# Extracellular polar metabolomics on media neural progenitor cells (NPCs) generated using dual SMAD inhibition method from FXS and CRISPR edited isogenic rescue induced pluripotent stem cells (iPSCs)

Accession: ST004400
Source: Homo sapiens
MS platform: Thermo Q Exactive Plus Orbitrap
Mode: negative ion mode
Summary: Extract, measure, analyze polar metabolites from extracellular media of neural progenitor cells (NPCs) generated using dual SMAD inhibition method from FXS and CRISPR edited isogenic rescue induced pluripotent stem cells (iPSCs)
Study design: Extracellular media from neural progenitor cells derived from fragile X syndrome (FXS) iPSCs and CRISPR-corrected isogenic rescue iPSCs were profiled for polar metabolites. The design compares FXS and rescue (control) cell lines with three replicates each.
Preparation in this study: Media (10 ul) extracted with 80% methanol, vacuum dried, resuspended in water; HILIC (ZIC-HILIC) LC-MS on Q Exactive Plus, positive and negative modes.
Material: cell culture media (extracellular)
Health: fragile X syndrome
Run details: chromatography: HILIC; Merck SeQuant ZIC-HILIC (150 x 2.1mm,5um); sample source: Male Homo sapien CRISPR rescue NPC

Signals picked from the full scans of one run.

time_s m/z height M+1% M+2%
148 229.092 6.9e4 - -
149 116.946 4.0e5 - -
149 120.857 1.6e5 - -
149 225.897 1.5e5 - -
149 228.888 1.1e5 - -
149 224.846 6.9e4 - -
149 516.660 6.1e4 - -
151 334.862 3.1e5 - -
151 472.819 1.5e5 - -
151 176.862 1.3e5 - -
151 262.819 1.1e5 - -
151 220.083 9.5e4 - -
151 271.922 1.0e5 - -
152 118.891 5.9e5 - -
152 327.799 4.6e5 - -
152 174.954 3.5e5 - -
152 323.804 2.4e5 - -
152 338.856 1.6e5 - -
152 348.777 1.3e5 - -
152 534.661 1.0e5 - -
152 240.871 9.6e4 - -
152 340.853 7.2e4 - -
152 510.669 3.5e5 - -
152 506.675 8.8e4 - -
152 404.739 6.4e4 - -
153 118.944 6.4e5 - -
153 162.887 5.5e5 - -
153 220.852 4.4e5 - -
153 118.889 3.4e5 - -
153 512.666 2.5e5 18 57
153 112.076 2.4e5 - -
153 162.959 1.8e5 - -
153 412.840 1.8e5 - -
153 242.105 1.6e5 - -
153 532.664 1.5e5 - -
153 346.780 1.2e5 - -
153 528.644 9.2e4 - -
153 247.130 9.0e4 - -
153 259.095 8.5e4 - -
153 267.074 8.3e4 - -
153 356.956 7.5e4 - -
153 234.077 7.4e4 - -
153 331.943 6.8e4 - -
154 694.556 6.4e4 21 101
155 330.789 7.8e5 - -
155 162.066 7.5e5 - -
155 109.003 7.4e5 - -
155 162.886 7.3e5 - -
155 198.078 6.9e5 - -
155 116.024 6.8e5 - -
155 146.071 6.7e5 - -
155 110.898 5.9e5 - -
155 160.051 4.9e5 - -
155 133.040 4.8e5 - -
155 89.013 4.7e5 - -
155 184.062 4.6e5 - -
155 119.024 4.6e5 - -
155 156.056 4.0e5 - -
155 218.855 3.8e5 - -
155 161.082 3.6e5 - -
155 162.077 3.1e5 - -
155 203.093 3.0e5 - -
155 188.057 2.9e5 - -
155 174.066 2.9e5 - -
155 222.849 2.8e5 - -
155 166.061 2.8e5 - -
155 215.984 2.8e5 - -
155 191.093 2.8e5 - -
155 508.672 2.4e5 - -
155 205.072 2.1e5 - -
155 160.961 1.9e5 - -
155 227.104 1.8e5 - -
155 110.940 1.6e5 - -
155 137.023 1.6e5 - -
155 474.816 9.8e4 - -
155 306.111 9.5e4 - -
155 528.670 9.3e4 - -
155 221.068 8.7e4 - -
155 220.083 8.5e4 - -
155 245.115 8.5e4 - -
155 241.120 8.1e4 - -
155 273.111 8.1e4 - -
155 511.671 6.1e4 - -
156 116.865 6.4e5 - -
156 118.861 6.1e5 - -
156 160.889 6.1e5 - -
156 162.899 4.9e5 - -
156 164.897 4.7e5 - -
156 160.830 2.3e5 - -
156 162.826 2.3e5 - -
156 122.024 2.3e5 - -
156 329.796 2.2e5 - -
156 96.921 2.2e5 - -
156 155.946 2.0e5 - -
156 312.223 1.9e5 - -
156 144.030 1.9e5 - -
156 148.014 1.5e5 - -
156 314.220 1.3e5 16 14
156 530.667 1.3e5 7 -
156 294.111 1.1e5 - -
